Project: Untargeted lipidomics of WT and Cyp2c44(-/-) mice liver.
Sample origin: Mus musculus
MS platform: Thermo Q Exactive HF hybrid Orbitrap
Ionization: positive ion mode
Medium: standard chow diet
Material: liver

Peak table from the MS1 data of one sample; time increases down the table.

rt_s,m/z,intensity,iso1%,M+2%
122,409.2579,1.1e6,-,-
122,399.2738,1.1e6,-,-
122,390.2851,1.0e6,-,-
122,572.3428,1.0e6,-,-
122,397.2583,1.0e6,-,-
122,387.2740,1.0e6,-,-
122,551.3240,9.8e5,-,-
124,295.1904,3.9e6,19,-
124,419.2274,2.0e6,-,-
125,272.2220,8.7e6,-,-
125,237.1849,5.1e6,16,-
125,477.2688,2.2e6,-,-
125,457.1831,1.1e6,-,-
126,277.1434,1.3e6,-,-
129,535.3107,1.0e6,-,-
130,289.1847,9.5e5,-,-
133,310.2013,1.5e6,-,-
134,328.2482,3.1e6,18,-
134,326.1963,2.0e6,-,-
135,399.1415,2.5e6,21,-
135,352.1967,1.3e6,-,-
136,237.1486,3.9e6,15,-
136,383.1676,1.2e6,-,-
137,219.1380,3.8e6,-,-
137,494.2596,1.9e6,-,-
137,461.2741,1.8e6,-,-
138,323.2217,1.8e6,-,-
138,345.1910,1.7e6,-,-
138,249.2061,1.1e6,-,-
139,432.2381,2.7e6,27,-
139,383.2425,2.5e6,-,-
139,305.1746,2.5e6,-,-
139,269.2112,1.7e6,-,-
139,287.1640,1.6e6,-,-
139,415.2113,1.2e6,-,-
139,233.1535,1.1e6,-,-
139,286.2378,1.1e6,-,-
140,330.2639,9.9e6,20,-
140,313.2373,9.4e6,20,-
140,274.2740,8.7e6,19,-
140,228.1959,1.5e6,-,-
141,320.2068,5.1e6,15,-
142,372.2379,5.7e6,22,-
142,316.2483,3.4e6,20,-
142,355.2115,3.1e6,-,-
143,577.2806,1.9e6,44,-
144,340.2118,7.1e6,20,-
144,267.2319,2.4e6,19,-
144,361.1411,1.3e6,-,-
144,265.2163,1.2e6,-,-
144,667.3461,1.0e6,-,-
145,345.1672,2.7e6,19,-
146,325.2374,2.5e6,20,-
146,399.1414,1.9e6,-,-
146,342.2636,1.6e6,-,-
146,584.3349,1.0e6,-,-
148,356.2794,3.0e6,22,-
148,339.2529,1.4e6,-,-
150,227.2006,9.5e6,15,-
150,244.2272,2.9e6,15,-
150,368.2422,1.1e6,-,-
150,272.2584,1.1e6,-,-
151,337.2372,1.3e6,-,-
151,358.2014,9.8e5,-,-
152,300.2534,5.3e6,19,-
155,273.1849,8.1e6,18,-
155,283.2269,2.8e6,18,-
155,394.2583,2.3e6,24,-
155,333.2059,2.0e6,19,-
156,436.2538,4.7e6,-,-
156,221.1537,4.1e6,15,-
156,319.2269,3.2e6,23,-
156,403.2325,2.4e6,-,-
156,318.2640,1.9e6,19,-
157,420.2590,7.5e6,23,-
158,286.2741,6.8e6,18,-
158,313.3214,1.6e6,-,-
162,332.2796,6.7e6,20,-
167,312.2535,1.5e6,-,-
167,378.2639,1.4e6,25,-
167,363.2526,1.0e6,-,-
168,295.2270,8.1e6,19,-
168,400.3057,2.6e6,26,-
169,383.2791,1.4e6,-,-
170,293.1748,2.1e6,18,-
172,372.2742,2.1e6,22,-
173,325.2375,1.4e6,-,-
174,207.1380,5.3e6,14,-
174,584.3346,1.2e6,32,-
178,358.2952,1.5e6,21,-
180,327.0783,3.4e6,20,-
180,342.3003,1.4e6,21,-
180,344.1047,1.1e6,-,-
181,416.3369,1.7e6,24,-
181,291.1953,1.1e6,-,-
182,294.2066,2.2e6,19,-
182,279.2320,1.9e6,21,-
182,221.1174,1.8e6,-,-
182,277.1799,1.5e6,20,-
183,314.2691,8.9e6,20,-
186,370.2949,1.2e6,-,-
187,378.2638,2.1e6,26,-
191,327.2532,2.9e6,15,-
193,304.3000,2.6e6,23,-
193,440.3367,1.3e6,26,-
193,311.2582,1.2e6,-,-
194,317.2113,1.4e6,22,-
195,566.3239,2.3e6,36,-
196,293.2113,2.4e6,20,-
197,328.2481,1.2e6,-,-
197,353.2687,1.2e6,-,-
197,458.3473,9.6e5,-,-
198,570.2828,5.2e6,30,6
202,247.1691,1.8e6,-,-
202,524.2762,1.5e6,34,-
202,348.2382,1.1e6,-,-
202,394.2438,1.0e6,-,-
204,221.1173,7.4e6,14,-
204,277.1799,3.1e6,18,-
204,315.1357,1.5e6,-,-
204,203.1064,1.5e6,-,-
204,314.2325,1.0e6,-,-
205,500.2767,6.5e6,31,-
206,298.2741,3.6e6,20,-
206,255.2320,1.9e6,17,-
208,638.3314,2.5e6,33,-
208,621.3045,1.2e6,35,-
208,380.2789,9.9e5,-,-
209,302.3055,3.9e6,18,-
209,546.2820,1.7e6,35,-
209,265.1799,1.3e6,-,-
211,319.2269,5.2e6,22,-
211,542.3234,3.9e6,32,-
211,301.2163,2.3e6,21,-
211,360.1807,2.3e6,23,-
211,343.1541,2.1e6,22,-
211,333.2424,1.0e6,-,-
212,570.2828,2.6e6,30,-
212,352.2482,2.5e6,20,-
214,316.3212,1.8e6,23,-
215,355.2843,5.7e6,22,-
215,341.2688,9.9e5,-,-
216,372.3108,9.1e6,23,-
216,267.2320,4.0e6,18,-
216,358.2952,3.0e6,22,-
216,377.2662,2.2e6,-,-
216,370.2584,1.3e6,-,-
216,580.3032,1.1e6,33,-
217,310.2014,7.1e6,18,-
217,500.2765,3.0e6,32,-
217,325.2739,2.0e6,22,-
217,277.1798,1.4e6,21,-
217,237.1123,1.0e6,-,-
219,427.2689,1.8e6,24,-
219,330.2276,1.1e6,-,-
220,384.3106,1.9e6,20,-
220,367.2843,1.5e6,22,-
220,328.2484,1.2e6,-,-
221,327.2321,2.8e6,-,-
221,327.2896,1.1e6,-,-
221,291.2684,1.1e6,-,-
222,309.2790,3.8e6,21,-
223,398.3264,2.4e6,25,-
223,369.2273,2.3e6,19,-
223,402.3215,9.6e5,27,-
224,476.2767,1.8e6,27,-
224,313.1436,1.8e6,-,-
224,309.2426,1.2e6,-,-
224,388.3058,1.0e6,24,-
224,546.2822,1.0e6,-,-
224,300.2899,9.6e5,-,-
224,381.3000,9.6e5,-,-
225,267.1722,6.1e6,13,-
225,203.1795,1.3e6,-,-
228,343.2269,7.8e6,24,-
228,279.2320,6.9e6,18,-
228,428.3367,1.5e6,-,-
228,365.2088,1.1e6,33,-
229,319.2267,2.7e6,22,-
229,360.2743,1.5e6,23,-
230,316.3212,7.3e6,20,-
230,434.2362,3.7e6,27,-
230,451.2617,1.6e6,27,-
232,323.2582,9.9e5,-,-
233,327.2319,3.7e6,26,-
234,342.3001,5.3e6,21,-
234,314.3052,3.6e6,23,-
234,317.2089,3.2e6,-,-
235,277.2160,4.2e6,19,-
235,325.2737,1.8e6,22,-
235,325.2373,1.4e6,-,-
236,886.5557,9.8e5,-,-
236,370.2578,9.6e5,-,-
237,884.5430,1.1e6,54,-
238,606.2949,6.7e6,31,-
239,752.5153,1.3e6,42,-
240,412.2517,1.7e6,31,-
240,708.4901,1.5e6,45,-
240,302.2688,1.1e6,-,-
240,429.2772,1.0e6,-,-
241,398.3259,1.6e6,32,-
241,299.2580,1.6e6,-,-
242,279.1590,9.3e6,17,-
242,360.3105,4.8e6,24,-
242,344.2793,3.0e6,20,-
242,285.2211,2.5e6,23,-
242,374.2896,1.9e6,-,-
242,388.2514,1.8e6,23,-
242,664.4633,1.7e6,44,-
242,405.2781,1.5e6,40,21
242,261.2284,1.1e6,-,-
242,205.0858,1.0e6,-,-
243,364.3207,2.1e6,22,-
243,378.2484,1.4e6,-,-
244,399.2502,4.4e6,20,-
244,548.2734,2.6e6,30,-
244,620.4382,1.8e6,36,-
244,526.5126,9.7e5,-,-
245,385.2731,4.0e6,28,-
245,472.3415,2.8e6,34,-
245,1576.8612,1.4e6,97,39
245,523.2942,1.0e6,-,-
247,314.3051,4.4e6,23,-
247,1019.6098,2.6e6,59,21
247,516.3045,2.1e6,-,-
247,576.4109,1.9e6,32,-
247,354.2997,1.8e6,-,-
248,1069.6243,9.2e6,60,21
248,554.3224,1.4e6,-,-
249,566.3214,7.5e6,36,-
249,277.2159,3.3e6,20,-
249,582.2951,2.8e6,36,-
249,1093.6243,2.7e6,74,25
249,1037.6569,2.4e6,62,-
249,532.3841,1.5e6,30,-
250,1111.6713,9.9e6,63,25
250,1087.6714,9.0e6,65,23
250,547.4955,1.0e6,-,-
250,541.2099,1.0e6,-,-
251,590.3211,7.6e6,31,-
251,1135.6714,3.1e6,65,-
251,325.2371,2.8e6,18,-
251,606.2954,2.2e6,39,-
251,488.3579,1.7e6,-,-
251,584.3701,9.9e5,-,-
252,337.2735,3.9e6,21,-
252,316.3208,2.7e6,17,-
252,342.2635,1.1e6,-,-
253,1063.6719,3.7e6,58,-
253,444.3311,1.5e6,-,-
253,517.3915,1.4e6,-,-
254,558.2950,4.1e6,32,10
254,971.6106,1.5e6,65,-
254,512.3356,1.2e6,31,-
254,862.5586,1.1e6,61,-
254,400.3053,1.0e6,-,-
254,1013.6569,9.7e5,54,-
255,482.3232,1.2e6,27,-
255,523.2873,1.1e6,-,-
255,1559.6452,9.6e5,-,-
257,1045.6259,9.6e6,59,20
257,1021.6262,6.6e6,61,21
257,384.3468,1.4e6,27,-
258,1027.5793,5.9e6,60,19
258,448.3410,4.7e6,31,-
258,1051.5790,4.2e6,59,20
258,1003.5789,2.3e6,56,17
258,361.2733,2.0e6,-,-
259,442.3522,1.7e6,31,-
259,548.2731,1.2e6,33,-
260,578.3455,1.3e6,44,-
261,414.3364,4.4e6,29,-
261,458.3838,1.7e6,32,-
261,203.2233,1.4e6,-,-
263,566.3216,5.2e6,34,-
263,1087.6719,1.6e6,-,-
263,582.2952,1.4e6,-,-
263,454.3288,1.1e6,33,28
265,340.3209,7.0e6,20,-
265,367.2841,1.5e6,20,-
265,321.2788,1.2e6,-,-
265,500.2738,1.0e6,-,-
265,321.2425,9.9e5,-,-
267,332.3313,5.0e6,25,-
268,342.2637,2.1e6,20,-
268,325.2374,1.0e6,-,-
269,281.2475,1.1e6,-,-
270,1003.5787,1.1e6,67,-
271,542.3206,1.0e7,30,-
271,1021.6262,4.5e6,63,20
271,558.2952,3.2e6,27,-
271,520.5593,1.3e6,-,-
272,338.2687,1.5e6,-,-
272,517.3932,1.1e6,-,-
274,369.2998,3.4e6,22,-
274,508.3395,2.1e6,-,-
274,412.3414,2.0e6,31,-
274,386.3264,1.7e6,28,-
274,307.2267,1.6e6,25,-
274,898.6119,1.4e6,54,-
274,411.3468,1.1e6,-,-
274,351.2893,1.0e6,-,-
275,854.5860,2.9e6,50,-
275,500.3943,1.0e6,28,-
276,282.2793,9.7e6,18,-
276,570.3556,9.4e6,32,-
276,498.3551,1.4e6,-,-
277,498.2828,1.4e6,33,84
278,810.5592,5.0e6,46,13
278,503.4316,1.9e6,-,-
278,506.2533,1.5e6,-,-
278,530.2872,1.2e6,-,-
278,456.3679,1.1e6,28,-
278,516.3530,9.8e5,-,-
279,362.2691,6.5e6,24,-
279,787.4621,1.6e6,43,-
279,345.2425,1.4e6,-,-
280,766.5329,9.0e6,43,12
280,604.3611,2.9e6,34,-
280,314.2690,1.4e6,-,-
281,403.2326,9.0e6,19,-
281,285.2213,3.9e6,23,-
281,743.4357,2.0e6,43,-
281,420.2591,1.9e6,19,-
281,727.4609,1.1e6,51,-
282,528.3082,6.9e6,30,-
282,568.3376,2.4e6,-,-
282,440.2769,2.4e6,26,-
282,416.3523,9.6e5,-,-
284,301.2163,3.2e6,19,-
284,699.4093,2.6e6,43,-
284,683.4355,1.5e6,39,-
284,395.3156,1.2e6,-,-
285,297.2427,3.3e6,18,-
287,570.3559,7.5e6,35,-
287,655.3829,2.5e6,43,13
287,639.4091,2.0e6,36,-
287,618.3779,1.8e6,36,-
288,342.2640,2.5e6,-,-
289,611.3570,3.3e6,35,12
289,297.2791,2.5e6,19,-
289,595.3820,2.4e6,-,-
289,314.3055,1.5e6,-,-
289,470.3837,1.5e6,31,-
289,496.3401,1.3e6,-,-
289,383.3633,1.3e6,24,-
291,504.3083,1.0e7,29,-
291,438.3575,3.3e6,31,-
291,551.3551,3.2e6,33,-
291,567.3299,2.8e6,-,-
291,426.3575,1.8e6,28,-
291,596.3700,1.7e6,-,-
291,409.3311,1.1e6,-,-
292,330.3369,3.8e6,24,-
292,326.3784,2.8e6,-,-
292,357.2425,1.4e6,-,-
293,299.2583,2.0e6,21,-
293,383.3158,1.3e6,-,-
293,341.2477,1.1e6,-,-
293,343.2270,1.1e6,-,-
294,507.3289,3.8e6,-,-
294,508.3037,3.3e6,27,-
294,440.3732,2.5e6,28,-
294,523.3033,1.9e6,39,18
294,722.4253,1.5e6,36,-
295,284.3313,8.9e6,21,-
295,414.3576,8.9e6,27,-
295,397.3311,3.9e6,23,-
295,528.3082,3.3e6,32,-
295,317.2477,2.9e6,25,-
295,463.3028,2.4e6,26,-
295,306.2640,2.3e6,-,-
295,289.2374,2.0e6,-,-
295,708.4095,2.0e6,40,-
295,419.3134,1.6e6,-,-
295,479.2770,1.1e6,32,-
296,229.1952,1.5e6,-,-
296,467.4317,1.4e6,27,-
297,414.3213,5.2e6,27,-
297,466.2924,2.9e6,33,-
297,670.3930,1.4e6,32,-
298,991.6731,8.2e6,56,-
298,518.3207,7.0e6,27,-
298,309.2788,6.4e6,23,-
298,351.3256,3.7e6,25,-
298,570.3557,2.8e6,34,-
298,534.2947,2.4e6,-,-
298,369.3362,1.7e6,-,-
299,592.3785,2.8e6,34,-
299,592.3248,1.7e6,31,-
299,390.2670,1.3e6,-,-
299,317.2110,1.0e6,-,-
299,407.2935,1.0e6,-,-
301,293.2475,3.4e6,21,-
301,392.3521,3.3e6,29,-
301,506.3595,2.7e6,32,-
301,370.2949,1.4e6,-,-
302,372.3108,2.6e6,26,-
302,652.3830,2.3e6,35,-
302,430.3526,1.3e6,27,-
